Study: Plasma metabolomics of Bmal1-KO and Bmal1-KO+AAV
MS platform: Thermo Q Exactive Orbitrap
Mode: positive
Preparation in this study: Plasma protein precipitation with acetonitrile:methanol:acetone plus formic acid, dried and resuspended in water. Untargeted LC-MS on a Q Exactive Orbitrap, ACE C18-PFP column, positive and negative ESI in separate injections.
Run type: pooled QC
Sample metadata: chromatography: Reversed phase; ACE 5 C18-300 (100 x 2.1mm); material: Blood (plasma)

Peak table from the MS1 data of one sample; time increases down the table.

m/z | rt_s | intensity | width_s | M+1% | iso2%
216.159 | 659 | 6.1e4 | 7 | - | -
343.114 | 659 | 5.7e4 | 3 | - | -
226.951 | 659 | 4.2e4 | 48 | - | -
221.114 | 660 | 5.8e4 | 6 | - | -
202.216 | 660 | 2.9e5 | 3 | 14 | -
199.132 | 660 | 1.6e5 | 9 | 13 | -
220.934 | 661 | 3.5e4 | 52 | - | -
201.148 | 662 | 1.8e5 | 4 | 12 | -
103.032 | 663 | 4.5e4 | 87 | - | -
82.023 | 663 | 4.9e4 | 40 | - | -
203.052 | 663 | 9.7e4 | 3 | - | -
118.566 | 664 | 4.7e4 | 3 | - | -
127.056 | 664 | 3.3e4 | 3 | - | -
135.560 | 664 | 3.5e5 | 3 | - | -
147.067 | 664 | 2.4e5 | 3 | - | -
276.117 | 664 | 2.3e5 | 3 | 13 | -
127.571 | 664 | 1.2e5 | 2 | - | -
529.246 | 664 | 6.1e4 | 2 | - | -
255.064 | 664 | 4.4e4 | 3 | - | -
147.569 | 664 | 4.2e4 | 3 | - | -
139.079 | 664 | 4.1e4 | 3 | - | -
136.061 | 664 | 3.6e4 | 3 | - | -
164.066 | 664 | 3.5e4 | 92 | - | -
126.555 | 664 | 3.4e5 | 3 | - | -
507.264 | 664 | 1.2e5 | 2 | 25 | -
199.107 | 664 | 1.2e5 | 3 | - | -
311.127 | 664 | 7.5e4 | 3 | - | -
131.084 | 664 | 5.4e4 | 3 | - | -
115.047 | 664 | 4.7e4 | 2 | - | -
352.153 | 664 | 4.2e4 | 3 | - | -
169.062 | 664 | 3.8e4 | 3 | - | -
344.103 | 664 | 3.8e4 | 3 | - | -
114.017 | 664 | 3.4e4 | 79 | - | -
124.052 | 664 | 6.7e4 | 3 | - | -
277.211 | 664 | 4.3e4 | 3 | - | -
187.169 | 665 | 6.4e4 | 3 | - | -
170.125 | 665 | 5.2e4 | 4 | - | -
249.205 | 666 | 6.6e4 | 4 | - | -
341.156 | 666 | 3.4e4 | 4 | - | -
141.063 | 666 | 3.3e4 | 158 | - | -
295.226 | 667 | 3.2e5 | 3 | 20 | -
353.229 | 667 | 1.2e5 | 3 | 23 | -
313.236 | 667 | 9.9e4 | 3 | 16 | -
215.110 | 667 | 6.9e4 | 3 | - | -
331.247 | 667 | 3.9e5 | 3 | 20 | -
262.237 | 667 | 1.2e5 | 3 | 14 | -
133.101 | 668 | 1.2e5 | 5 | - | -
526.292 | 669 | 5.4e4 | 15 | - | -
176.083 | 669 | 5.7e4 | 2 | - | -
213.148 | 670 | 2.6e5 | 6 | 13 | -
104.030 | 671 | 1.3e5 | 212 | - | -
235.130 | 671 | 1.1e5 | 4 | - | -
230.174 | 671 | 1.0e5 | 4 | 13 | -
253.104 | 671 | 8.6e4 | 4 | - | -
258.205 | 672 | 4.7e4 | 5 | - | -
248.149 | 672 | 4.1e4 | 4 | - | -
176.107 | 672 | 3.9e4 | 3 | - | -
239.127 | 673 | 1.2e5 | 4 | - | -
341.156 | 673 | 5.6e4 | 4 | - | -
336.201 | 673 | 3.4e4 | 3 | - | -
261.109 | 674 | 2.4e5 | 4 | 14 | -
163.075 | 674 | 1.3e5 | 11 | 11 | -
82.023 | 674 | 5.6e4 | 10 | - | -
295.225 | 674 | 1.4e5 | 3 | 18 | -
353.229 | 674 | 1.4e5 | 3 | 23 | -
313.236 | 674 | 1.5e5 | 3 | 21 | -
155.143 | 675 | 2.1e5 | 12 | 13 | -
243.158 | 675 | 1.6e5 | 3 | 12 | -
427.265 | 675 | 6.1e4 | 4 | 24 | -
327.140 | 675 | 1.8e5 | 4 | 15 | -
181.158 | 675 | 1.7e5 | 3 | 14 | -
177.127 | 675 | 7.7e4 | 4 | - | -
163.148 | 675 | 6.4e4 | 3 | - | -
265.140 | 675 | 4.8e4 | 4 | - | -
163.039 | 675 | 4.7e4 | 5 | - | -
385.182 | 675 | 4.5e4 | 4 | - | -
230.211 | 675 | 4.5e4 | 3 | - | -
207.135 | 675 | 2.3e5 | 3 | 11 | -
350.216 | 675 | 4.5e4 | 3 | - | -
322.185 | 676 | 5.8e4 | 3 | - | -
202.180 | 676 | 8.5e4 | 3 | - | -
343.114 | 676 | 7.6e4 | 4 | - | -
195.174 | 676 | 2.4e5 | 3 | 14 | -
177.163 | 676 | 1.6e5 | 3 | 16 | -
244.226 | 676 | 6.7e4 | 3 | - | -
236.172 | 676 | 3.3e4 | 14 | - | -
165.127 | 677 | 5.6e4 | 20 | - | -
130.065 | 677 | 3.8e4 | 195 | - | -
90.507 | 678 | 6.5e4 | 19 | - | -
193.973 | 678 | 4.8e4 | 82 | - | -
226.951 | 679 | 4.8e4 | 36 | - | -
257.247 | 679 | 3.6e4 | 3 | - | -
147.080 | 679 | 3.9e4 | 26 | - | -
229.180 | 679 | 3.5e4 | 6 | - | -
269.174 | 680 | 5.3e4 | 5 | - | -
88.040 | 681 | 3.6e4 | 5 | - | -
223.063 | 681 | 1.0e5 | 3 | - | -
312.141 | 681 | 4.0e4 | 3 | - | -
178.034 | 681 | 3.4e4 | 3 | - | -
134.045 | 681 | 3.2e5 | 3 | - | -
203.200 | 682 | 2.6e5 | 3 | 16 | -
97.101 | 682 | 8.0e4 | 6 | - | -
223.132 | 682 | 1.4e5 | 3 | - | -
341.156 | 682 | 7.5e4 | 3 | - | -
336.201 | 682 | 3.7e4 | 3 | - | -
185.189 | 682 | 1.4e5 | 3 | 15 | -
230.211 | 683 | 3.3e4 | 3 | - | -
111.522 | 683 | 3.4e4 | 4 | - | -
183.138 | 683 | 2.6e5 | 7 | 13 | -
221.190 | 684 | 4.8e4 | 3 | - | -
203.179 | 684 | 4.2e4 | 3 | - | -
268.187 | 687 | 4.4e4 | 13 | - | -
273.253 | 687 | 3.4e4 | 14 | - | -
267.157 | 687 | 3.4e4 | 71 | - | -
201.184 | 688 | 3.7e5 | 4 | 12 | -
237.145 | 688 | 2.2e5 | 3 | 14 | -
134.045 | 688 | 2.6e5 | 3 | - | -
165.163 | 688 | 5.8e4 | 4 | - | -
73.532 | 689 | 1.4e5 | 242 | - | -
90.507 | 689 | 6.7e4 | 24 | - | -
229.198 | 689 | 1.1e5 | 13 | - | -
266.151 | 691 | 1.1e5 | 13 | - | -
376.201 | 691 | 1.2e5 | 3 | 25 | -
251.181 | 691 | 7.6e4 | 14 | - | -
269.208 | 691 | 6.7e4 | 3 | - | -
526.292 | 691 | 1.1e5 | 9 | 38 | -
247.226 | 692 | 6.8e4 | 3 | - | -
281.172 | 692 | 3.9e4 | 9 | - | -
331.247 | 693 | 3.9e4 | 3 | - | -
225.196 | 693 | 1.2e5 | 3 | 17 | -
94.546 | 694 | 2.3e5 | 268 | - | -
220.934 | 694 | 3.4e4 | 73 | - | -
317.195 | 695 | 3.8e4 | 3 | - | -
95.044 | 695 | 2.5e5 | 297 | - | -
223.096 | 695 | 1.1e5 | 8 | 13 | -
301.074 | 697 | 1.2e5 | 3 | 21 | -
244.190 | 699 | 8.7e4 | 4 | - | -
249.145 | 699 | 9.2e4 | 4 | 17 | -
227.163 | 699 | 3.2e5 | 3 | 13 | -
115.112 | 699 | 1.6e5 | 11 | 9 | -
172.169 | 699 | 6.0e4 | 3 | - | -
365.277 | 699 | 4.0e4 | 3 | - | -
343.295 | 700 | 9.2e4 | 3 | 21 | -
183.091 | 700 | 3.9e4 | 2 | - | -
251.126 | 700 | 6.9e4 | 4 | - | -
195.137 | 700 | 1.6e5 | 5 | 14 | -
257.174 | 700 | 5.2e4 | 4 | - | -
167.143 | 701 | 3.1e5 | 4 | 12 | -
207.135 | 701 | 2.3e5 | 4 | 11 | -
230.211 | 701 | 3.3e4 | 3 | - | -
272.221 | 702 | 5.8e4 | 7 | - | -
246.168 | 702 | 3.5e4 | 3 | - | -
267.096 | 702 | 4.5e4 | 3 | - | -
175.111 | 702 | 4.1e4 | 4 | - | -
442.336 | 702 | 3.4e4 | 3 | - | -
398.310 | 702 | 3.3e4 | 3 | - | -
151.075 | 703 | 2.8e5 | 4 | 9 | -
103.087 | 703 | 4.0e4 | 401 | - | -
114.558 | 704 | 6.3e4 | 2 | - | -
111.522 | 704 | 3.8e4 | 18 | - | -
177.127 | 707 | 5.7e4 | 4 | - | -
255.231 | 707 | 8.1e4 | 4 | - | -
81.070 | 707 | 3.2e5 | 4 | 8 | -
295.225 | 708 | 2.2e5 | 4 | 20 | -
257.174 | 708 | 1.2e5 | 3 | 17 | -
213.184 | 708 | 1.0e5 | 5 | - | -
221.116 | 708 | 8.5e4 | 3 | - | -
141.071 | 708 | 8.2e4 | 153 | - | -
283.189 | 708 | 3.6e4 | 4 | - | -
253.106 | 708 | 4.6e4 | 3 | - | -
353.229 | 709 | 1.8e5 | 4 | 22 | -
313.236 | 709 | 1.6e5 | 4 | 18 | -
255.158 | 709 | 3.4e5 | 3 | 17 | -
272.185 | 709 | 1.3e5 | 3 | 16 | -
277.140 | 709 | 3.4e4 | 3 | - | -
90.507 | 710 | 6.3e4 | 6 | - | -
225.148 | 710 | 1.1e5 | 4 | 15 | -
348.201 | 710 | 6.8e4 | 3 | - | -
230.174 | 710 | 6.7e4 | 6 | - | -
235.130 | 710 | 5.7e4 | 6 | - | -
229.125 | 714 | 3.5e4 | 3 | - | -
502.292 | 714 | 1.4e5 | 6 | 26 | -
265.177 | 715 | 5.9e4 | 4 | - | -
243.195 | 715 | 6.4e4 | 4 | - | -
172.169 | 717 | 4.1e4 | 5 | - | -
82.023 | 718 | 4.5e4 | 24 | - | -
113.060 | 718 | 3.1e5 | 5 | 7 | -
304.175 | 719 | 2.9e5 | 3 | 15 | -
309.130 | 719 | 1.8e5 | 3 | 17 | -
287.148 | 719 | 7.0e4 | 3 | - | -
201.184 | 720 | 1.2e5 | 7 | 13 | -
216.195 | 721 | 6.6e4 | 3 | - | -
214.089 | 723 | 3.2e5 | 3 | 12 | -
249.184 | 724 | 4.6e4 | 5 | - | -
267.194 | 724 | 4.7e4 | 4 | - | -
90.507 | 725 | 6.6e4 | 18 | - | -
478.292 | 726 | 5.7e4 | 5 | 29 | -
389.313 | 726 | 1.1e5 | 4 | 25 | -
177.127 | 726 | 5.7e4 | 4 | - | -
111.522 | 726 | 4.0e4 | 7 | - | -
223.169 | 727 | 7.5e4 | 139 | - | -
258.205 | 727 | 5.1e4 | 5 | - | -
257.147 | 727 | 5.2e4 | 24 | - | -
158.125 | 727 | 5.1e4 | 6 | - | -
216.195 | 728 | 6.3e4 | 3 | - | -
195.122 | 728 | 6.0e4 | 261 | - | -
229.179 | 728 | 3.2e5 | 3 | 14 | -
241.179 | 728 | 1.8e5 | 4 | 17 | -
211.132 | 728 | 1.4e5 | 4 | 14 | -
251.162 | 728 | 6.6e4 | 5 | - | -
233.114 | 728 | 5.4e4 | 3 | - | -
190.107 | 728 | 4.5e4 | 3 | - | -
190.098 | 728 | 4.5e4 | 2 | - | -
151.148 | 729 | 4.9e4 | 15 | - | -
172.169 | 730 | 1.3e5 | 4 | 13 | -
255.158 | 731 | 6.1e4 | 4 | - | -
111.519 | 731 | 2.5e5 | 290 | - | -
318.299 | 731 | 8.8e4 | 3 | 18 | -
526.292 | 734 | 1.2e5 | 4 | 33 | -
183.137 | 735 | 2.1e5 | 30 | 13 | -
229.179 | 735 | 1.3e5 | 3 | - | -
186.221 | 735 | 5.1e4 | 3 | - | -
568.338 | 735 | 3.9e4 | 11 | - | -
209.189 | 735 | 9.7e4 | 6 | - | -
277.179 | 735 | 1.6e5 | 3 | 19 | -
262.143 | 735 | 7.5e4 | 3 | - | -
219.137 | 736 | 2.4e5 | 3 | 15 | -
181.085 | 736 | 2.6e5 | 3 | 10 | -
125.132 | 736 | 4.7e4 | 11 | - | -
186.156 | 737 | 7.3e4 | 6 | - | -
500.378 | 737 | 3.5e4 | 3 | - | -
167.143 | 737 | 2.5e5 | 5 | 14 | -
149.132 | 737 | 6.3e4 | 5 | - | -
73.532 | 738 | 1.4e5 | 41 | - | -
263.161 | 738 | 5.5e4 | 11 | - | -
82.023 | 738 | 3.9e4 | 13 | - | -
90.507 | 738 | 6.9e4 | 88 | - | -
456.352 | 738 | 3.6e4 | 3 | - | -
271.190 | 738 | 9.4e4 | 3 | - | -
293.172 | 739 | 4.3e4 | 6 | - | -
520.339 | 739 | 8.2e4 | 13 | 30 | -
412.326 | 739 | 3.8e4 | 3 | - | -
178.122 | 739 | 3.5e4 | 4 | - | -
333.166 | 739 | 6.7e4 | 3 | - | -
216.195 | 739 | 6.0e4 | 4 | - | -
227.200 | 740 | 1.5e5 | 4 | 12 | -
376.201 | 740 | 6.2e4 | 5 | - | -
209.153 | 741 | 2.7e5 | 5 | 15 | -
368.299 | 741 | 5.0e4 | 3 | - | -
111.522 | 741 | 4.6e4 | 10 | - | -
135.117 | 741 | 2.4e5 | 4 | 10 | -
502.292 | 742 | 6.2e4 | 4 | - | -
104.107 | 744 | 1.1e5 | 42 | - | -
229.179 | 744 | 1.0e5 | 4 | - | -
526.291 | 745 | 1.8e5 | 5 | 33 | -
215.200 | 745 | 4.8e4 | 4 | - | -
219.195 | 745 | 4.0e4 | 3 | - | -
217.121 | 746 | 5.9e4 | 3 | - | -
244.263 | 746 | 6.8e4 | 3 | - | -
89.071 | 746 | 4.3e4 | 335 | - | -
288.252 | 746 | 9.3e4 | 3 | 19 | -
283.189 | 746 | 4.7e4 | 5 | - | -
544.338 | 747 | 6.7e4 | 9 | 28 | -
272.257 | 749 | 2.8e5 | 3 | 17 | -
181.158 | 750 | 1.8e5 | 4 | 12 | -
250.999 | 750 | 1.2e5 | 4 | - | -
348.989 | 750 | 7.0e4 | 3 | - | -
350.986 | 750 | 6.0e4 | 3 | - | -
252.996 | 750 | 8.4e4 | 3 | - | -
98.984 | 750 | 4.8e4 | 4 | - | -
372.065 | 750 | 4.4e4 | 3 | - | -
174.991 | 750 | 3.3e4 | 4 | - | -
331.001 | 751 | 2.1e5 | 3 | 11 | 10
502.291 | 751 | 1.6e5 | 5 | 28 | -
374.062 | 751 | 4.4e4 | 4 | - | -
129.127 | 751 | 3.6e5 | 4 | 10 | -
200.237 | 753 | 6.4e4 | 4 | - | -
478.292 | 753 | 6.2e4 | 4 | 25 | -
245.078 | 753 | 1.5e5 | 3 | 15 | -
213.221 | 753 | 6.9e4 | 4 | - | -
223.096 | 754 | 3.9e5 | 3 | 12 | -
231.231 | 754 | 1.7e5 | 3 | 15 | -
82.023 | 754 | 3.8e4 | 32 | - | -
103.075 | 755 | 3.3e4 | 4 | - | -
180.080 | 756 | 4.2e4 | 5 | - | -
251.200 | 757 | 4.6e4 | 13 | - | -
273.205 | 757 | 2.0e5 | 3 | 15 | -
195.137 | 757 | 1.3e5 | 5 | - | -
211.205 | 757 | 1.0e5 | 4 | 16 | -
191.142 | 757 | 3.8e4 | 4 | - | -
258.278 | 758 | 6.8e4 | 3 | - | -
288.252 | 758 | 1.5e5 | 3 | 19 | -
255.195 | 758 | 9.7e4 | 5 | 16 | -
310.234 | 758 | 8.3e4 | 3 | - | -
311.184 | 759 | 3.6e4 | 4 | - | -
275.257 | 759 | 4.0e4 | 3 | - | -
526.292 | 759 | 1.2e5 | 3 | 30 | -
371.328 | 761 | 3.9e4 | 3 | - | -
243.195 | 761 | 2.4e5 | 3 | 13 | -
214.188 | 761 | 6.7e4 | 4 | - | -
265.177 | 761 | 3.9e4 | 5 | - | -
502.291 | 762 | 9.1e4 | 6 | 27 | -
193.122 | 763 | 1.4e5 | 4 | 13 | -
544.338 | 763 | 6.2e4 | 5 | 32 | -
209.153 | 763 | 2.4e5 | 4 | 16 | -
568.338 | 763 | 3.6e4 | 12 | - | -
478.292 | 764 | 3.8e4 | 5 | - | -
111.117 | 764 | 3.9e5 | 5 | 10 | -
217.179 | 764 | 6.3e4 | 4 | - | -
258.278 | 764 | 6.0e4 | 3 | - | -
186.185 | 764 | 3.3e4 | 4 | - | -
115.095 | 765 | 5.1e4 | 391 | - | -
257.114 | 765 | 1.5e5 | 3 | 14 | -
311.269 | 765 | 3.9e4 | 3 | - | -
496.338 | 767 | 5.6e4 | 15 | - | -
256.263 | 767 | 2.3e5 | 4 | - | -
285.205 | 767 | 7.0e4 | 4 | - | -
257.266 | 768 | 4.3e4 | 4 | - | -
209.189 | 769 | 6.6e4 | 4 | - | -
198.185 | 769 | 5.4e4 | 3 | - | -
283.262 | 770 | 3.3e4 | 5 | - | -
241.227 | 770 | 7.9e4 | 3 | - | -
244.226 | 771 | 5.1e4 | 3 | - | -
186.185 | 772 | 6.5e4 | 4 | - | -
219.195 | 772 | 1.1e5 | 3 | - | -
241.215 | 772 | 4.9e4 | 6 | - | -
236.221 | 773 | 4.6e4 | 3 | - | -
214.252 | 773 | 2.9e5 | 5 | 17 | -
470.367 | 773 | 4.0e4 | 3 | - | -
415.210 | 774 | 1.1e5 | 3 | 27 | -
432.237 | 774 | 7.1e4 | 3 | 30 | -
437.192 | 774 | 6.5e4 | 3 | 28 | -
453.166 | 774 | 4.3e4 | 4 | - | -
208.098 | 774 | 7.1e4 | 3 | 23 | -
87.056 | 774 | 4.6e4 | 155 | - | -
299.257 | 775 | 4.3e4 | 3 | - | -
230.210 | 775 | 5.5e4 | 5 | - | -
281.247 | 775 | 4.7e4 | 3 | - | -
229.216 | 775 | 4.7e4 | 6 | - | -
426.341 | 775 | 4.2e4 | 3 | - | -
297.081 | 776 | 5.0e4 | 3 | - | -
223.063 | 776 | 6.3e4 | 3 | - | -
337.074 | 776 | 4.4e4 | 3 | - | -
73.532 | 778 | 1.1e5 | 50 | - | -
382.315 | 778 | 8.9e4 | 3 | 24 | -
230.247 | 778 | 3.2e5 | 4 | 16 | -
249.182 | 780 | 6.9e4 | 4 | - | -
227.200 | 780 | 3.5e5 | 3 | 16 | -
244.226 | 780 | 6.8e4 | 3 | - | -
123.049 | 781 | 6.0e4 | 106 | - | -
343.245 | 781 | 3.5e4 | 3 | - | -
338.289 | 781 | 1.8e5 | 3 | 21 | -
321.262 | 781 | 1.3e5 | 3 | 20 | -
83.086 | 781 | 1.4e5 | 5 | - | -
249.109 | 781 | 2.8e5 | 3 | 13 | -
244.154 | 781 | 1.4e5 | 3 | - | -
271.226 | 781 | 4.1e4 | 4 | - | -
251.163 | 782 | 1.3e5 | 3 | 17 | -
277.236 | 782 | 2.8e5 | 3 | 15 | -
299.219 | 782 | 8.5e4 | 3 | - | -
81.521 | 783 | 3.8e5 | 2 | - | -
294.263 | 783 | 2.1e5 | 3 | 19 | -
231.158 | 783 | 6.3e4 | 3 | - | -
81.521 | 784 | 3.7e5 | 2 | - | -
265.179 | 784 | 1.1e5 | 3 | 19 | -
287.221 | 785 | 1.7e5 | 3 | 15 | -
166.098 | 785 | 1.4e5 | 4 | - | -
299.257 | 785 | 1.1e5 | 3 | - | -
281.246 | 785 | 5.5e4 | 3 | - | -
339.249 | 785 | 3.8e4 | 3 | - | -
250.237 | 786 | 7.1e4 | 3 | - | -
233.210 | 786 | 2.9e5 | 3 | 14 | -
255.193 | 786 | 1.3e5 | 4 | 15 | -
149.132 | 787 | 1.3e5 | 4 | - | -
233.190 | 788 | 9.6e4 | 3 | 19 | -
113.035 | 789 | 3.9e4 | 76 | - | -
170.056 | 790 | 2.0e5 | 3 | - | -
378.211 | 790 | 7.8e4 | 3 | - | -
269.258 | 790 | 7.1e4 | 7 | - | -
281.172 | 790 | 5.9e4 | 3 | - | -
849.539 | 790 | 6.0e4 | 49 | - | -
452.247 | 792 | 3.4e4 | 4 | - | -
225.221 | 792 | 4.6e4 | 4 | - | -
162.076 | 792 | 5.0e4 | 3 | - | -
257.210 | 793 | 1.2e5 | 3 | - | -
496.338 | 793 | 5.8e4 | 7 | - | -
195.174 | 793 | 8.9e4 | 35 | - | -
179.106 | 794 | 2.2e5 | 4 | 10 | -
252.195 | 794 | 4.9e4 | 3 | - | -
89.507 | 794 | 1.2e5 | 131 | - | -
209.153 | 794 | 2.7e5 | 4 | 14 | -
302.232 | 794 | 3.6e4 | 25 | - | -
81.521 | 795 | 3.6e5 | 4 | - | -
239.127 | 796 | 3.1e5 | 3 | 14 | -
295.189 | 796 | 9.2e4 | 4 | 24 | -
299.220 | 796 | 4.4e4 | 3 | - | -
317.171 | 796 | 3.5e4 | 3 | - | -
848.536 | 797 | 1.2e5 | 56 | - | -
520.338 | 797 | 5.7e4 | 4 | 34 | -
217.121 | 797 | 4.7e4 | 6 | - | -
